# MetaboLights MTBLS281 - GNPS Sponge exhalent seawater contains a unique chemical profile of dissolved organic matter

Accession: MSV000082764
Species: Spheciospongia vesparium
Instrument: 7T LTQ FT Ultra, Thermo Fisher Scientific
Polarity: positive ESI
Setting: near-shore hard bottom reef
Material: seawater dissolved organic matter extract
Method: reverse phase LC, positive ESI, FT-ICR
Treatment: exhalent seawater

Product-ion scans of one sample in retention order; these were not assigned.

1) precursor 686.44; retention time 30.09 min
m/z 304.2208 | 25; 355.2582 | 21; 364.3124 | 26; 437.0449 | 22; 442.2817 | 40; 442.9846 | 33; 503.1820 | 28; 523.4153 | 25; 540.5371 | 28; 558.1164 | 43; 561.4827 | 31; 607.0897 | 22; 618.3201 | 21; 633.4250 | 21; 639.3873 | 21; 639.9675 | 29; 642.5306 | 30; 643.3577 | 55; 651.2175 | 32; 657.5987 | 21; 658.7126 | 32; 668.0908 | 100

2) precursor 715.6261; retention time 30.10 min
m/z 287.9671 | 18; 331.1143 | 14; 379.3275 | 18; 381.0119 | 23; 418.1255 | 15; 426.9682 | 18; 429.1800 | 21; 435.3876 | 22; 483.0835 | 16; 501.2091 | 23; 523.5905 | 22; 586.3613 | 14; 587.4374 | 44; 600.0652 | 15; 629.8308 | 28; 637.5096 | 19; 645.1663 | 20; 671.2726 | 37; 672.1912 | 19; 677.6518 | 24; 697.2969 | 100; 698.1171 | 52

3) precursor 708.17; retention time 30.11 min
m/z 344.3662 | 13; 410.1609 | 10; 422.8944 | 15; 427.9492 | 11; 462.4029 | 11; 483.0465 | 18; 504.4698 | 11; 507.2766 | 15; 518.0609 | 17; 546.2747 | 10; 579.3192 | 16; 588.4117 | 26; 594.2570 | 14; 598.3895 | 21; 609.1731 | 12; 618.3909 | 20; 663.3887 | 100; 664.5988 | 17; 666.2620 | 12; 672.4716 | 10; 689.4896 | 20; 690.2866 | 21

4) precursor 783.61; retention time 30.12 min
m/z 288.0313 | 21; 350.3140 | 22; 393.1752 | 21; 401.0936 | 41; 422.4009 | 38; 449.2347 | 27; 498.8817 | 36; 503.3979 | 22; 593.2950 | 28; 621.4229 | 26; 624.4743 | 21; 637.3071 | 68; 653.5556 | 50; 659.4100 | 30; 684.0123 | 28; 697.4728 | 22; 736.8900 | 52; 737.5025 | 29; 739.2377 | 35; 740.1201 | 23; 755.3879 | 23; 765.0974 | 100

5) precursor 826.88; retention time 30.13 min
m/z 363.3282 | 43; 415.8680 | 29; 419.4304 | 41; 436.1711 | 33; 463.2577 | 34; 486.3029 | 49; 508.1996 | 57; 547.5782 | 44; 564.4480 | 36; 598.2513 | 37; 603.2289 | 53; 604.4975 | 62; 608.0392 | 48; 614.1592 | 27; 694.4889 | 35; 699.4186 | 100; 743.0343 | 49; 755.5978 | 99; 765.2433 | 33; 782.5473 | 54; 808.9126 | 60; 809.6829 | 42

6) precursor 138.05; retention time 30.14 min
m/z 68.8967 | 22; 93.0333 | 9; 96.0381 | 100; 96.9108 | 70; 109.0288 | 4; 109.8685 | 87; 111.0479 | 35; 117.0034 | 25; 120.0036 | 14; 120.9961 | 4; 128.9029 | 15

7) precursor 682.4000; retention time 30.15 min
m/z 342.1974 | 35; 372.2555 | 65; 389.2530 | 33; 391.7952 | 32; 429.0631 | 37; 476.0276 | 66; 484.3551 | 44; 485.4287 | 41; 522.1038 | 48; 522.7102 | 37; 535.9636 | 44; 539.5540 | 34; 546.9432 | 35; 568.3065 | 40; 609.0626 | 52; 614.6976 | 33; 623.3559 | 100; 638.7275 | 60; 645.6168 | 43; 663.4092 | 33; 664.3165 | 72; 665.2104 | 37

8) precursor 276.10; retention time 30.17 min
m/z 178.0284 | 13; 202.0901 | 17; 204.2481 | 12; 205.1259 | 10; 205.9518 | 23; 216.1712 | 28; 217.0386 | 18; 218.2217 | 14; 220.0846 | 12; 230.2121 | 21; 231.0991 | 16; 232.1703 | 31; 233.1404 | 20; 234.0186 | 14; 244.1958 | 13; 245.1794 | 14; 247.2771 | 10; 248.1048 | 34; 257.2148 | 11; 258.2058 | 100; 259.2510 | 40; 261.1472 | 12

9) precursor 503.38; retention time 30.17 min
m/z 192.9921 | 16; 327.3948 | 8; 345.1364 | 9; 401.2527 | 11; 423.1968 | 8; 428.3427 | 10; 429.2434 | 6; 433.2981 | 6; 435.1930 | 15; 441.3074 | 13; 445.3275 | 11; 446.0260 | 7; 457.0703 | 13; 459.1619 | 10; 460.1082 | 11; 466.9525 | 10; 475.2321 | 24; 476.3277 | 11; 485.1580 | 37; 486.0525 | 44; 487.1031 | 100; 494.3597 | 7

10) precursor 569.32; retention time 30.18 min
m/z 281.1567 | 17; 404.9494 | 17; 407.3002 | 27; 433.3773 | 25; 437.3164 | 20; 442.3486 | 27; 467.0310 | 22; 488.3449 | 16; 496.1808 | 19; 501.1650 | 28; 507.1941 | 21; 510.2289 | 25; 512.3918 | 20; 522.8450 | 25; 523.4170 | 24; 525.1423 | 28; 526.4506 | 24; 533.1237 | 38; 541.3796 | 19; 550.2115 | 24; 551.2043 | 100; 552.0994 | 90

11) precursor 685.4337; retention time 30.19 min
m/z 361.2805 | 28; 382.3368 | 28; 411.2243 | 23; 421.2298 | 40; 431.9692 | 24; 471.1233 | 30; 523.9128 | 30; 525.7018 | 68; 539.3734 | 26; 551.1775 | 27; 557.6612 | 23; 601.3405 | 31; 621.4114 | 57; 624.3599 | 23; 628.7404 | 25; 640.1407 | 22; 640.8531 | 50; 641.5168 | 100; 649.2581 | 23; 657.4818 | 31; 666.8807 | 77; 667.5533 | 75

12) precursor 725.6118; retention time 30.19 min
m/z 247.0732 | 11; 272.0807 | 12; 347.2661 | 11; 361.0658 | 16; 395.3057 | 24; 431.3072 | 40; 432.1164 | 100; 467.7143 | 21; 473.6570 | 22; 474.5547 | 26; 538.6557 | 18; 558.4230 | 20; 589.3505 | 15; 603.1870 | 25; 646.3148 | 21; 679.3356 | 13; 683.3721 | 20; 684.2858 | 12; 696.9038 | 15; 708.2072 | 46; 709.4039 | 16; 710.5245 | 14

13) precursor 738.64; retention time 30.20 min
m/z 326.9008 | 53; 355.7187 | 23; 360.0079 | 20; 363.1514 | 17; 372.1562 | 26; 388.3093 | 18; 409.1808 | 17; 412.9584 | 23; 416.1881 | 18; 422.7411 | 18; 475.0935 | 17; 607.8804 | 33; 610.2849 | 41; 611.7076 | 54; 666.4387 | 22; 670.4307 | 18; 677.3318 | 36; 680.1589 | 17; 696.2357 | 22; 701.2916 | 23; 720.2570 | 100; 721.3810 | 26

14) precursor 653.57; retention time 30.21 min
m/z 318.3266 | 30; 348.3771 | 27; 383.2611 | 84; 397.2468 | 18; 425.1734 | 39; 446.7113 | 30; 516.8992 | 21; 522.9825 | 18; 533.4034 | 16; 541.3039 | 18; 543.3494 | 21; 558.2745 | 22; 585.3804 | 29; 592.2372 | 40; 596.1983 | 16; 606.9713 | 22; 607.5984 | 49; 609.6835 | 53; 617.5169 | 70; 625.0485 | 49; 635.3649 | 100; 636.4098 | 87

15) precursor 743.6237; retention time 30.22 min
m/z 288.1592 | 30; 363.2491 | 29; 416.3810 | 25; 443.4889 | 35; 449.2956 | 60; 489.4393 | 39; 546.1391 | 29; 549.6827 | 43; 568.3149 | 27; 607.0468 | 30; 615.4755 | 38; 627.3047 | 35; 657.0803 | 42; 661.5343 | 25; 678.9615 | 27; 685.5383 | 28; 697.1681 | 62; 701.6671 | 44; 707.1685 | 26; 711.6619 | 27; 725.0939 | 46; 725.7328 | 100

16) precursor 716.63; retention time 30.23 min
m/z 291.8128 | 32; 327.3977 | 30; 350.9218 | 34; 394.9626 | 44; 398.4508 | 35; 421.1292 | 34; 429.0696 | 37; 464.4175 | 57; 510.0622 | 43; 607.1960 | 51; 612.7981 | 36; 648.9125 | 32; 652.1506 | 37; 655.3843 | 29; 656.7318 | 36; 658.4483 | 65; 670.0466 | 100; 670.7656 | 36; 684.2319 | 54; 685.5145 | 41; 697.9932 | 44; 698.6768 | 94

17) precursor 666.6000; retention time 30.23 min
m/z 337.2861 | 35; 384.0605 | 27; 389.1301 | 30; 417.3397 | 27; 461.1870 | 38; 470.5041 | 32; 488.0117 | 30; 507.3485 | 56; 536.0910 | 39; 539.2798 | 61; 547.6498 | 30; 578.3022 | 32; 602.3044 | 48; 607.2480 | 35; 608.4819 | 27; 621.3779 | 48; 625.5595 | 26; 630.4385 | 49; 631.2891 | 57; 648.1899 | 81; 649.2416 | 100; 657.8935 | 35

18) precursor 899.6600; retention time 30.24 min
m/z 335.3186 | 24; 357.4240 | 29; 412.9796 | 38; 420.1552 | 24; 431.1294 | 36; 456.2137 | 100; 493.8903 | 35; 523.1951 | 25; 532.3524 | 30; 535.2405 | 34; 544.4720 | 36; 576.0099 | 24; 577.0381 | 51; 607.1000 | 27; 608.2797 | 21; 622.0684 | 24; 631.1980 | 21; 693.7172 | 33; 711.7098 | 58; 827.1531 | 30; 855.5694 | 22; 867.5331 | 32

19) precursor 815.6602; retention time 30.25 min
m/z 261.2287 | 7; 366.2869 | 9; 411.5044 | 10; 415.4099 | 8; 432.9319 | 9; 439.3127 | 7; 449.2498 | 10; 454.9788 | 17; 493.3992 | 8; 518.1155 | 12; 643.4742 | 7; 646.5707 | 8; 657.5970 | 7; 687.1141 | 21; 717.1306 | 17; 725.4147 | 17; 757.4727 | 100; 769.3157 | 10; 771.5617 | 20; 773.4675 | 61; 797.3568 | 47; 798.1690 | 10

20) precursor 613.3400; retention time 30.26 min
m/z 341.3317 | 12; 359.0912 | 14; 360.0948 | 24; 368.2392 | 14; 427.2519 | 14; 435.3885 | 10; 462.2222 | 11; 466.9718 | 41; 523.2982 | 13; 529.6352 | 9; 535.3470 | 12; 542.1944 | 13; 553.2864 | 10; 568.6205 | 17; 569.5248 | 35; 570.1548 | 23; 576.7493 | 19; 582.3943 | 9; 585.3309 | 10; 586.5575 | 16; 595.2417 | 100; 596.0380 | 25

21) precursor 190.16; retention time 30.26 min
m/z 92.0936 | 5; 108.0234 | 21; 109.9764 | 5; 120.1468 | 31; 120.8866 | 24; 121.8744 | 15; 122.9680 | 11; 135.0090 | 7; 136.0509 | 6; 137.1156 | 6; 144.9927 | 11; 147.0042 | 48; 148.0095 | 79; 148.9843 | 100; 160.0542 | 8; 161.0593 | 18; 162.0904 | 43; 163.1045 | 20; 169.1357 | 12; 172.0242 | 40; 173.1503 | 46; 174.9651 | 38

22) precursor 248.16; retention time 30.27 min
m/z 109.0284 | 7; 174.1766 | 13; 174.9988 | 8; 176.1468 | 7; 177.1508 | 7; 188.1215 | 22; 189.0594 | 25; 190.0934 | 12; 191.0481 | 5; 202.2170 | 23; 203.1814 | 12; 204.0680 | 17; 205.0084 | 32; 206.0876 | 22; 207.1508 | 11; 218.2071 | 9; 219.8815 | 32; 229.0921 | 7; 230.0273 | 100; 231.0683 | 25; 232.1001 | 5; 233.1049 | 22

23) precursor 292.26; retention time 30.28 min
m/z 156.0843 | 3; 206.1397 | 2; 207.0677 | 2; 208.2602 | 2; 218.1474 | 4; 219.1534 | 100; 222.0613 | 3; 232.2624 | 3; 233.0815 | 3; 234.2095 | 4; 246.1320 | 4; 247.0166 | 4; 248.1256 | 3; 251.0890 | 2; 251.9638 | 3; 256.1832 | 3; 261.8680 | 2; 264.1573 | 7; 265.2451 | 3; 274.0417 | 28; 275.1353 | 11; 275.9106 | 3

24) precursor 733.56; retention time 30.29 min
m/z 271.1639 | 20; 317.1699 | 33; 371.2707 | 28; 409.3843 | 57; 424.2878 | 22; 435.3137 | 20; 477.6759 | 42; 491.7263 | 39; 540.0331 | 20; 587.2261 | 43; 665.0953 | 21; 671.3132 | 37; 672.7514 | 24; 674.7027 | 25; 679.4983 | 66; 690.3633 | 18; 695.1381 | 23; 697.3573 | 34; 703.2000 | 18; 715.1743 | 48; 715.9030 | 100; 716.8461 | 25

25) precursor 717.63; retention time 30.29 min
m/z 326.3259 | 36; 345.1641 | 44; 368.3406 | 52; 386.0175 | 38; 404.9274 | 35; 405.4714 | 40; 471.3358 | 42; 485.9771 | 35; 539.0534 | 33; 556.3130 | 33; 571.2944 | 50; 585.2178 | 33; 589.4308 | 45; 591.2383 | 42; 615.3530 | 87; 645.4819 | 40; 649.6235 | 43; 657.4279 | 49; 670.2729 | 65; 674.3539 | 44; 699.5676 | 100; 700.1728 | 47

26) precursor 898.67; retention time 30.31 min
m/z 383.2554 | 40; 404.4111 | 31; 407.3105 | 52; 471.0476 | 47; 475.3699 | 99; 494.1984 | 42; 494.8803 | 44; 497.3990 | 34; 510.0078 | 65; 511.3936 | 100; 514.3088 | 35; 550.2338 | 59; 585.8399 | 27; 613.7572 | 39; 621.0601 | 56; 653.4118 | 53; 729.4697 | 38; 770.4458 | 31; 826.4037 | 63; 830.0505 | 61; 852.1733 | 32; 854.2576 | 37

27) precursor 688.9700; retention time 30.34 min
m/z 281.9831 | 14; 298.1705 | 22; 310.1582 | 15; 331.3276 | 15; 449.7569 | 11; 501.1003 | 22; 525.2232 | 15; 529.2722 | 19; 561.3809 | 17; 569.2011 | 17; 574.3487 | 14; 575.4693 | 15; 606.8867 | 18; 619.7916 | 13; 628.4871 | 20; 631.1852 | 11; 645.5123 | 12; 652.6171 | 20; 653.4390 | 27; 656.2025 | 12; 670.2837 | 39; 671.2440 | 100

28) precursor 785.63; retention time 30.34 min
m/z 255.2690 | 32; 341.2693 | 38; 396.0899 | 39; 427.3655 | 73; 437.4047 | 36; 457.5048 | 71; 467.4048 | 52; 468.2195 | 41; 623.5007 | 52; 648.6644 | 73; 679.6072 | 46; 682.9977 | 100; 683.4980 | 63; 695.5972 | 36; 723.2972 | 46; 724.5808 | 39; 725.5102 | 39; 727.6024 | 45; 743.4464 | 49; 743.9740 | 38; 749.3852 | 33; 767.2231 | 84

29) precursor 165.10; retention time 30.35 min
m/z 82.9247 | 24; 98.0969 | 6; 121.9218 | 4; 122.8935 | 27; 123.9983 | 100; 130.0832 | 5; 136.9809 | 25; 142.1405 | 5; 146.9196 | 18; 148.0951 | 78; 150.1290 | 4; 151.1670 | 3

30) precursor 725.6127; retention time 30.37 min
m/z 216.8369 | 8; 277.3116 | 8; 308.2403 | 7; 337.2805 | 7; 351.3117 | 9; 382.1813 | 7; 406.2360 | 7; 414.2829 | 12; 422.2992 | 6; 431.0917 | 100; 433.3204 | 7; 445.2993 | 22; 448.8840 | 8; 472.1484 | 10; 473.3687 | 16; 492.3201 | 10; 657.3923 | 8; 679.2488 | 6; 681.3905 | 11; 684.1354 | 17; 707.4833 | 17; 708.2303 | 10
